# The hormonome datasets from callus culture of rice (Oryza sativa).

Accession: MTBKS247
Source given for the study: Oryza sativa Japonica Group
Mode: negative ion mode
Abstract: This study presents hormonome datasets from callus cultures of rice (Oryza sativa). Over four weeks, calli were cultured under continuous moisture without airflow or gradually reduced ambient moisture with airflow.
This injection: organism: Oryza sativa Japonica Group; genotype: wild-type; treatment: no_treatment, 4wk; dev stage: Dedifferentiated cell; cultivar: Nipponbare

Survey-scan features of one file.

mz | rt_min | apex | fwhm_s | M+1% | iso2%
290.988 | 6.08 | 2.3e3 | 9 | - | -
291.047 | 6.10 | 5.8e3 | 5 | - | -
291.135 | 6.11 | 4.2e4 | 5 | - | -
289.051 | 6.11 | 2.4e4 | 6 | - | -
291.091 | 6.13 | 1.7e5 | 9 | - | -
289.076 | 6.13 | 6.6e4 | 5 | - | -
291.084 | 6.15 | 6.5e3 | 5 | - | -
289.166 | 6.19 | 8.4e6 | 4 | - | -
291.181 | 6.19 | 4.5e5 | 5 | - | -
291.172 | 6.19 | 1.6e5 | 4 | - | -
291.154 | 6.23 | 1.7e3 | 5 | - | -
289.149 | 6.23 | 1.4e5 | 7 | - | -
289.180 | 6.31 | 5.8e3 | 4 | - | -
291.164 | 6.33 | 1.0e5 | 4 | - | -
291.063 | 6.36 | 1.3e4 | 6 | - | -
289.113 | 6.36 | 4.9e5 | 5 | - | -
291.117 | 6.37 | 7.2e3 | 5 | - | -
291.137 | 6.39 | 7.5e3 | 5 | - | -
289.076 | 6.39 | 1.0e5 | 6 | - | -
291.181 | 6.41 | 5.5e5 | 5 | - | -
289.140 | 6.43 | 7.3e3 | 6 | - | -
291.145 | 6.44 | 3.2e5 | 8 | - | -
291.091 | 6.48 | 1.1e6 | 6 | - | -
289.166 | 6.49 | 3.2e6 | 15 | - | -
289.224 | 6.52 | 4.8e3 | 3 | - | -
289.086 | 6.53 | 2.1e4 | 10 | - | -
291.127 | 6.53 | 1.8e3 | 4 | - | -
289.105 | 6.54 | 1.6e4 | 5 | - | -
289.051 | 6.58 | 1.2e5 | 8 | - | -
289.093 | 6.64 | 6.7e4 | 8 | - | -
291.160 | 6.66 | 1.4e3 | 2 | - | -
289.039 | 6.67 | 3.2e3 | 8 | - | -
291.181 | 6.68 | 3.6e5 | 11 | - | -
289.130 | 6.70 | 6.0e5 | 5 | - | -
291.063 | 6.73 | 1.1e4 | 6 | - | -
291.084 | 6.74 | 5.6e3 | 7 | - | -
291.160 | 6.77 | 2.2e3 | 12 | - | -
291.164 | 6.78 | 2.1e3 | 5 | - | -
289.120 | 6.83 | 1.7e4 | 6 | - | -
290.988 | 6.85 | 2.9e3 | 6 | - | -
291.117 | 6.85 | 2.5e3 | 2 | - | -
289.112 | 6.86 | 1.8e5 | 6 | - | -
291.096 | 6.88 | 4.5e5 | 6 | - | -
289.083 | 6.91 | 7.4e6 | 5 | - | -
291.072 | 6.92 | 1.8e4 | 6 | - | -
291.090 | 6.93 | 8.6e4 | 4 | - | -
291.055 | 6.93 | 8.5e4 | 6 | - | -
289.105 | 6.94 | 2.7e4 | 5 | - | -
289.141 | 6.94 | 1.2e4 | 3 | - | -
291.145 | 6.96 | 2.9e5 | 6 | - | -
289.051 | 7.00 | 5.3e3 | 5 | - | -
289.031 | 7.00 | 2.9e3 | 3 | - | -
289.121 | 7.02 | 6.1e3 | 9 | - | -
289.187 | 7.02 | 5.8e3 | 2 | - | -
289.152 | 7.03 | 1.5e4 | 4 | - | -
291.181 | 7.03 | 6.0e5 | 6 | - | -
291.082 | 7.06 | 2.5e3 | 5 | - | -
289.102 | 7.06 | 2.5e3 | 3 | - | -
291.136 | 7.07 | 1.6e4 | 12 | - | -
289.040 | 7.09 | 2.2e3 | 2 | - | -
289.140 | 7.13 | 4.0e3 | 5 | - | -
291.099 | 7.13 | 6.2e4 | 6 | - | -
289.143 | 7.14 | 3.7e3 | 9 | - | -
291.091 | 7.18 | 1.4e5 | 7 | - | -
291.109 | 7.19 | 5.8e4 | 20 | - | -
289.083 | 7.19 | 5.0e5 | 6 | - | -
289.076 | 7.19 | 1.2e5 | 6 | - | -
291.055 | 7.20 | 9.3e4 | 6 | - | -
291.145 | 7.22 | 3.2e5 | 11 | - | -
289.052 | 7.24 | 3.1e4 | 6 | - | -
289.166 | 7.26 | 4.9e6 | 6 | - | -
291.171 | 7.27 | 8.4e4 | 6 | - | -
291.099 | 7.28 | 1.0e5 | 5 | - | -
289.103 | 7.29 | 7.6e3 | 4 | - | -
289.062 | 7.32 | 1.8e4 | 26 | - | -
291.012 | 7.32 | 7.9e3 | 8 | - | -
289.149 | 7.37 | 4.5e4 | 23 | - | -
290.988 | 7.39 | 1.8e3 | 10 | - | -
289.093 | 7.40 | 4.6e4 | 8 | - | -
291.127 | 7.40 | 4.8e3 | 4 | - | -
289.012 | 7.44 | 6.1e3 | 10 | - | -
291.136 | 7.45 | 9.1e4 | 5 | - | -
289.130 | 7.48 | 3.5e6 | 6 | - | -
291.145 | 7.49 | 6.1e5 | 4 | - | -
137.061 | 7.52 | 5.6e3 | 6 | - | -
137.052 | 7.52 | 4.3e3 | 4 | - | -
137.097 | 7.52 | 1.9e3 | 7 | - | -
137.049 | 7.54 | 5.4e3 | 4 | - | -
141.056 | 7.54 | 2.2e4 | 10 | - | -
141.092 | 7.55 | 1.1e4 | 10 | - | -
141.050 | 7.55 | 4.3e3 | 3 | - | -
136.991 | 7.57 | 2.0e3 | 5 | - | -
137.036 | 7.59 | 2.9e3 | 11 | - | -
141.050 | 7.60 | 4.2e3 | 3 | - | -
141.067 | 7.60 | 7.9e2 | 4 | - | -
136.991 | 7.60 | 2.6e3 | 2 | - | -
141.031 | 7.62 | 4.4e3 | 31 | - | -
140.986 | 7.63 | 3.4e4 | 13 | - | -
141.017 | 7.63 | 3.1e4 | 12 | - | -
137.004 | 7.64 | 2.0e3 | 30 | - | -
137.020 | 7.66 | 4.4e3 | 5 | - | -
141.050 | 7.66 | 5.9e3 | 4 | - | -
137.044 | 7.70 | 1.6e3 | 8 | - | -
141.050 | 7.72 | 6.8e3 | 3 | - | -
137.036 | 7.74 | 3.4e3 | 3 | - | -
140.986 | 7.77 | 3.1e4 | 4 | - | -
141.056 | 7.77 | 1.4e4 | 6 | - | -
137.036 | 7.81 | 3.0e3 | 16 | - | -
137.024 | 7.84 | 1.5e5 | 45 | - | -
140.986 | 7.84 | 3.6e4 | 2 | - | -
137.061 | 7.87 | 4.0e3 | 6 | - | -
141.067 | 7.87 | 8.9e2 | 3 | - | -
136.991 | 7.91 | 2.2e3 | 17 | - | -
141.019 | 7.93 | 1.8e4 | 34 | - | -
141.017 | 7.94 | 2.7e4 | 12 | - | -
136.974 | 7.95 | 1.2e3 | 6 | - | -
136.999 | 7.96 | 1.3e3 | 9 | - | -
141.043 | 7.98 | 3.5e3 | 3 | - | -
141.069 | 7.99 | 1.0e3 | 3 | - | -
141.050 | 8.01 | 7.2e5 | 7 | - | -
137.061 | 8.03 | 5.4e3 | 12 | - | -
137.029 | 8.14 | 7.8e2 | 2 | - | -
141.002 | 8.19 | 4.2e2 | 2 | - | -
137.036 | 8.20 | 2.4e3 | 7 | - | -
141.038 | 8.25 | 3.5e3 | 7 | - | -
137.097 | 8.27 | 3.0e3 | 8 | - | -
141.092 | 8.31 | 1.2e4 | 17 | - | -
136.999 | 8.31 | 8.8e2 | 10 | - | -
140.994 | 8.34 | 8.1e2 | 3 | - | -
141.056 | 8.37 | 2.7e4 | 9 | - | -
137.044 | 8.39 | 6.9e2 | 4 | - | -
137.036 | 8.44 | 3.1e3 | 16 | - | -
137.050 | 8.45 | 9.9e2 | 7 | - | -
140.994 | 8.47 | 6.6e2 | 3 | - | -
137.052 | 8.48 | 7.1e2 | 4 | - | -
141.002 | 8.51 | 1.0e3 | 8 | - | -
137.044 | 8.53 | 9.2e2 | 4 | - | -
137.097 | 8.58 | 1.4e3 | 9 | - | -
136.991 | 8.59 | 1.7e3 | 21 | - | -
137.061 | 8.60 | 3.4e3 | 8 | - | -
140.994 | 8.61 | 7.9e2 | 7 | - | -
141.038 | 8.63 | 3.4e3 | 6 | - | -
141.092 | 8.63 | 1.4e4 | 8 | - | -
137.044 | 8.65 | 1.1e3 | 6 | - | -
140.986 | 8.65 | 3.4e4 | 7 | - | -
137.024 | 8.68 | 1.0e5 | 13 | - | -
141.050 | 8.69 | 5.7e3 | 4 | - | -
141.075 | 8.69 | 2.3e3 | 3 | - | -
141.067 | 8.69 | 7.5e2 | 7 | - | -
347.136 | 8.74 | 2.3e5 | 9 | - | -
349.151 | 8.74 | 4.0e5 | 6 | - | -
349.187 | 8.81 | 1.6e7 | 5 | - | -
347.089 | 8.84 | 2.2e5 | 5 | - | -
349.132 | 8.86 | 1.9e4 | 3 | - | -
347.172 | 8.92 | 1.1e6 | 6 | - | -
347.057 | 8.97 | 5.0e3 | 8 | - | -
347.126 | 9.02 | 3.2e4 | 5 | - | -
347.190 | 9.03 | 5.3e4 | 5 | - | -
347.154 | 9.03 | 1.7e4 | 12 | - | -
347.100 | 9.03 | 8.5e3 | 17 | - | -
349.187 | 9.04 | 2.9e6 | 6 | - | -
349.163 | 9.05 | 1.3e6 | 5 | - | -
349.152 | 9.07 | 4.4e5 | 7 | - | -
347.116 | 9.08 | 4.0e3 | 6 | - | -
347.080 | 9.11 | 2.2e3 | 14 | - | -
349.142 | 9.14 | 2.3e4 | 13 | - | -
347.135 | 9.14 | 7.5e5 | 5 | - | -
349.133 | 9.18 | 8.0e3 | 6 | - | -
349.096 | 9.19 | 2.5e4 | 8 | - | -
347.190 | 9.21 | 2.5e4 | 5 | - | -
349.176 | 9.22 | 3.2e3 | 3 | - | -
347.245 | 9.23 | 1.2e3 | 3 | - | -
347.145 | 9.31 | 3.1e4 | 6 | - | -
349.177 | 9.32 | 4.4e3 | 4 | - | -
349.206 | 9.35 | 5.4e3 | 5 | - | -
347.090 | 9.37 | 4.7e3 | 15 | - | -
347.101 | 9.37 | 3.7e3 | 2 | - | -
349.105 | 9.37 | 8.8e3 | 8 | - | -
349.133 | 9.38 | 2.5e4 | 6 | - | -
347.126 | 9.40 | 6.4e5 | 6 | - | -
349.177 | 9.41 | 1.3e4 | 5 | - | -
347.171 | 9.41 | 5.3e5 | 8 | - | -
349.187 | 9.44 | 2.5e5 | 6 | - | -
347.135 | 9.45 | 6.9e5 | 6 | - | -
349.115 | 9.45 | 4.6e4 | 8 | - | -
174.049 | 9.52 | 1.6e3 | 5 | - | -
178.999 | 9.59 | 3.7e3 | 38 | - | -
179.083 | 9.61 | 1.4e4 | 8 | - | -
179.088 | 9.64 | 1.3e4 | 6 | - | -
174.078 | 9.67 | 7.8e2 | 7 | - | -
179.119 | 9.70 | 3.6e3 | 6 | - | -
179.014 | 9.80 | 1.6e4 | 51 | - | -
174.085 | 9.83 | 1.3e5 | 10 | - | -
174.122 | 9.87 | 6.0e3 | 6 | - | -
174.078 | 9.98 | 7.7e2 | 2 | - | -
178.978 | 10.06 | 1.5e4 | 52 | - | -
179.035 | 10.07 | 1.2e5 | 10 | - | -
179.048 | 10.11 | 8.8e4 | 7 | - | -
174.102 | 10.14 | 9.1e2 | 3 | - | -
174.068 | 10.20 | 3.6e3 | 6 | - | -
179.002 | 10.20 | 7.0e4 | 6 | - | -
179.010 | 10.20 | 8.8e3 | 119 | - | -
178.994 | 10.24 | 3.3e3 | 52 | - | -
179.108 | 10.28 | 1.3e3 | 6 | - | -
179.119 | 10.30 | 9.1e3 | 6 | - | -
174.097 | 10.32 | 1.8e3 | 8 | - | -
174.078 | 10.34 | 8.8e2 | 4 | - | -
174.122 | 10.40 | 4.1e3 | 8 | - | -
179.056 | 10.43 | 6.5e3 | 89 | - | -
179.072 | 10.44 | 2.8e4 | 10 | - | -
179.108 | 10.48 | 2.1e3 | 9 | - | -
179.079 | 10.58 | 2.3e3 | 3 | - | -
179.088 | 10.61 | 4.1e5 | 7 | - | -
178.978 | 10.65 | 9.5e3 | 5 | - | -
179.014 | 10.65 | 9.4e3 | 6 | - | -
174.078 | 10.67 | 9.8e2 | 6 | - | -
174.056 | 10.71 | 2.0e4 | 10 | - | -
178.978 | 10.83 | 1.4e4 | 9 | - | -
179.046 | 10.83 | 2.0e3 | 12 | - | -
179.014 | 10.84 | 1.1e4 | 9 | - | -
174.049 | 10.91 | 1.7e3 | 11 | - | -
179.002 | 10.94 | 7.9e2 | 4 | - | -
174.041 | 10.98 | 2.4e3 | 36 | - | -
174.049 | 10.98 | 1.5e3 | 24 | - | -
179.071 | 11.02 | 3.2e5 | 8 | - | -
174.110 | 11.02 | 1.8e3 | 6 | - | -
174.122 | 11.06 | 2.1e4 | 6 | - | -
179.082 | 11.11 | 2.0e3 | 7 | - | -
179.014 | 11.15 | 1.5e4 | 29 | - | -
174.077 | 11.16 | 1.5e4 | 8 | - | -
178.978 | 11.18 | 1.8e4 | 28 | - | -
179.072 | 11.21 | 2.9e5 | 8 | - | -
178.999 | 11.26 | 4.1e3 | 72 | - | -
179.108 | 11.28 | 1.7e3 | 18 | - | -
174.122 | 11.32 | 1.8e4 | 12 | - | -
179.087 | 11.33 | 8.8e2 | 3 | - | -
179.056 | 11.34 | 5.3e3 | 29 | - | -
179.035 | 11.39 | 6.6e5 | 8 | - | -
269.103 | 11.53 | 4.6e4 | 6 | - | -
263.112 | 11.54 | 6.7e4 | 5 | - | -
263.129 | 11.57 | 4.8e3 | 10 | - | -
263.077 | 11.58 | 1.8e4 | 9 | - | -
263.041 | 11.60 | 1.3e3 | 3 | - | -
263.069 | 11.62 | 1.3e3 | 3 | - | -
263.069 | 11.68 | 2.2e3 | 4 | - | -
263.035 | 11.68 | 1.7e3 | 5 | - | -
269.159 | 11.69 | 3.8e3 | 6 | - | -
263.060 | 11.70 | 9.9e3 | 7 | - | -
263.069 | 11.72 | 1.4e3 | 8 | - | -
269.115 | 11.72 | 4.0e3 | 6 | - | -
269.249 | 11.74 | 1.2e3 | 6 | - | -
263.041 | 11.79 | 1.5e3 | 3 | - | -
263.150 | 11.82 | 3.1e5 | 8 | - | -
269.158 | 11.84 | 9.7e2 | 2 | - | -
263.104 | 11.86 | 6.3e3 | 8 | - | -
263.035 | 11.86 | 1.6e3 | 5 | - | -
263.041 | 11.86 | 1.4e3 | 4 | - | -
263.069 | 11.87 | 1.5e3 | 5 | - | -
263.130 | 11.88 | 2.9e3 | 14 | - | -
269.151 | 11.90 | 5.2e3 | 8 | - | -
263.165 | 11.96 | 1.1e3 | 4 | - | -
263.124 | 11.97 | 1.3e3 | 3 | - | -
269.006 | 11.98 | 1.5e3 | 2 | - | -
263.069 | 11.98 | 1.4e3 | 9 | - | -
269.140 | 12.00 | 3.5e5 | 10 | - | -
263.035 | 12.03 | 1.4e3 | 3 | - | -
269.124 | 12.03 | 4.6e3 | 16 | - | -
269.159 | 12.06 | 2.2e3 | 4 | - | -
263.042 | 12.06 | 1.3e3 | 2 | - | -
269.067 | 12.07 | 1.4e4 | 7 | - | -
269.167 | 12.07 | 5.0e3 | 6 | - | -
269.151 | 12.09 | 2.8e3 | 2 | - | -
269.094 | 12.12 | 5.4e3 | 4 | - | -
269.006 | 12.12 | 1.4e3 | 3 | - | -
269.249 | 12.12 | 1.3e3 | 2 | - | -
263.129 | 12.13 | 3.2e4 | 6 | - | -
269.151 | 12.14 | 2.7e3 | 3 | - | -
263.092 | 12.18 | 2.2e4 | 9 | - | -
263.140 | 12.18 | 1.2e4 | 5 | - | -
269.103 | 12.19 | 1.8e5 | 6 | - | -
263.035 | 12.21 | 2.2e3 | 11 | - | -
263.069 | 12.21 | 1.7e3 | 3 | - | -
269.159 | 12.24 | 1.6e3 | 6 | - | -
263.104 | 12.25 | 7.1e3 | 5 | - | -
269.176 | 12.26 | 1.2e4 | 5 | - | -
263.150 | 12.32 | 1.0e7 | 7 | - | -
269.006 | 12.35 | 1.2e3 | 2 | - | -
269.093 | 12.39 | 2.9e4 | 5 | - | -
269.159 | 12.42 | 5.6e4 | 5 | - | -
263.069 | 12.42 | 2.1e3 | 4 | - | -
263.104 | 12.45 | 1.5e4 | 5 | - | -
269.151 | 12.49 | 2.4e4 | 6 | - | -
262.976 | 12.50 | 2.0e3 | 13 | - | -
269.088 | 12.59 | 9.9e3 | 8 | - | -
263.093 | 12.60 | 7.4e4 | 6 | - | -
269.123 | 12.61 | 3.0e3 | 12 | - | -
269.070 | 12.62 | 4.4e3 | 5 | - | -
263.177 | 12.64 | 1.2e3 | 4 | - | -
269.140 | 12.65 | 2.2e5 | 7 | - | -
263.069 | 12.68 | 1.1e4 | 6 | - | -
269.060 | 12.69 | 2.3e3 | 4 | - | -
263.056 | 12.71 | 3.0e3 | 9 | - | -
269.115 | 12.73 | 2.2e3 | 4 | - | -
269.046 | 12.74 | 2.1e3 | 2 | - | -
269.006 | 12.75 | 1.6e3 | 4 | - | -
269.151 | 12.79 | 2.7e4 | 6 | - | -
263.150 | 12.80 | 1.4e5 | 6 | - | -
269.115 | 12.85 | 1.7e3 | 6 | - | -
263.129 | 12.88 | 3.1e4 | 5 | - | -
263.177 | 12.89 | 5.4e3 | 4 | - | -
269.176 | 12.92 | 7.6e4 | 5 | - | -
263.041 | 12.93 | 2.0e3 | 8 | - | -
269.060 | 12.93 | 1.2e4 | 6 | - | -
269.006 | 12.96 | 1.3e3 | 3 | - | -
269.249 | 12.96 | 1.2e3 | 4 | - | -
263.150 | 12.98 | 1.5e5 | 5 | - | -
269.155 | 12.99 | 1.2e3 | 3 | - | -
269.140 | 13.01 | 3.3e5 | 7 | - | -
262.976 | 13.02 | 1.3e3 | 5 | - | -
263.177 | 13.04 | 2.0e3 | 4 | - | -
269.116 | 13.04 | 3.9e3 | 7 | - | -
263.057 | 13.05 | 2.3e3 | 14 | - | -
269.167 | 13.07 | 6.4e5 | 5 | - | -
263.076 | 13.08 | 3.0e5 | 6 | - | -
263.085 | 13.08 | 7.6e4 | 6 | - | -
263.129 | 13.12 | 7.6e4 | 6 | - | -
269.176 | 13.12 | 9.7e4 | 8 | - | -
269.249 | 13.17 | 1.4e3 | 2 | - | -
263.025 | 13.19 | 2.3e3 | 5 | - | -
269.140 | 13.19 | 5.1e5 | 6 | - | -
262.976 | 13.20 | 1.1e3 | 2 | - | -
263.092 | 13.23 | 1.5e4 | 34 | - | -
269.249 | 13.24 | 1.4e3 | 4 | - | -
269.060 | 13.25 | 1.6e3 | 5 | - | -
268.999 | 13.27 | 4.2e4 | 6 | - | -
263.105 | 13.28 | 5.8e3 | 12 | - | -
269.082 | 13.32 | 1.0e3 | 2 | - | -
263.035 | 13.33 | 1.3e3 | 3 | - | -
263.177 | 13.33 | 1.3e3 | 4 | - | -
269.068 | 13.34 | 5.6e3 | 7 | - | -
269.123 | 13.35 | 2.3e4 | 7 | - | -
269.115 | 13.36 | 3.4e3 | 14 | - | -
269.176 | 13.38 | 6.6e4 | 6 | - | -
263.069 | 13.41 | 3.3e3 | 7 | - | -
269.103 | 13.42 | 6.8e4 | 15 | - | -
263.085 | 13.42 | 5.6e3 | 8 | - | -
263.077 | 13.43 | 2.4e4 | 9 | - | -
269.167 | 13.48 | 2.1e3 | 10 | - | -
263.056 | 13.51 | 2.7e3 | 17 | - | -
263.177 | 13.51 | 1.3e3 | 7 | - | -
269.096 | 13.52 | 3.2e3 | 5 | - | -
263.069 | 13.52 | 2.2e3 | 2 | - | -
268.999 | 13.53 | 1.9e4 | 6 | - | -
269.081 | 13.55 | 3.3e3 | 9 | - | -
263.114 | 13.56 | 1.1e4 | 8 | - | -
269.151 | 13.58 | 3.7e3 | 8 | - | -
269.159 | 13.62 | 4.4e3 | 6 | - | -
269.176 | 13.64 | 6.7e4 | 6 | - | -
263.069 | 13.67 | 4.6e3 | 6 | - | -
263.165 | 13.67 | 1.1e3 | 3 | - | -
262.988 | 13.69 | 8.1e3 | 7 | - | -
263.041 | 13.69 | 2.4e3 | 12 | - | -
269.249 | 13.71 | 9.8e2 | 6 | - | -
269.103 | 13.75 | 3.3e5 | 6 | - | -
263.096 | 13.76 | 4.6e4 | 6 | - | -
263.140 | 13.80 | 3.7e3 | 12 | - | -
263.056 | 13.85 | 2.4e3 | 13 | - | -
269.082 | 13.85 | 8.0e3 | 6 | - | -
269.176 | 13.88 | 6.0e4 | 12 | - | -
263.069 | 13.90 | 1.2e3 | 2 | - | -
263.085 | 13.91 | 3.8e3 | 3 | - | -
269.123 | 13.92 | 7.7e3 | 6 | - | -
263.076 | 13.93 | 2.8e4 | 7 | - | -
269.248 | 13.95 | 1.3e3 | 3 | - | -
263.096 | 13.97 | 4.6e4 | 5 | - | -
269.115 | 13.98 | 2.3e3 | 10 | - | -
269.059 | 13.99 | 1.7e3 | 5 | - | -
263.041 | 14.00 | 2.1e3 | 5 | - | -
269.067 | 14.01 | 2.4e3 | 13 | - | -
268.999 | 14.04 | 6.0e3 | 8 | - | -
263.150 | 14.09 | 2.1e5 | 13 | - | -
269.151 | 14.11 | 1.8e3 | 2 | - | -
263.087 | 14.13 | 6.6e3 | 5 | - | -
269.151 | 14.14 | 2.2e3 | 6 | - | -
269.249 | 14.14 | 1.0e3 | 3 | - | -
268.980 | 14.18 | 9.5e2 | 2 | - | -
263.140 | 14.23 | 2.6e3 | 7 | - | -
269.103 | 14.24 | 1.6e5 | 8 | - | -
263.041 | 14.25 | 1.5e3 | 3 | - | -
269.176 | 14.28 | 4.3e5 | 7 | - | -
263.177 | 14.28 | 4.2e3 | 5 | - | -
263.069 | 14.28 | 1.0e3 | 2 | - | -
269.068 | 14.30 | 2.4e3 | 11 | - | -
269.006 | 14.34 | 1.6e3 | 10 | - | -
263.092 | 14.37 | 1.6e4 | 16 | - | -
269.151 | 14.38 | 1.5e3 | 4 | - | -
263.006 | 14.41 | 1.6e4 | 6 | - | -
263.041 | 14.43 | 2.1e3 | 10 | - | -
269.123 | 14.44 | 1.4e3 | 5 | - | -
268.999 | 14.46 | 2.5e3 | 9 | - | -
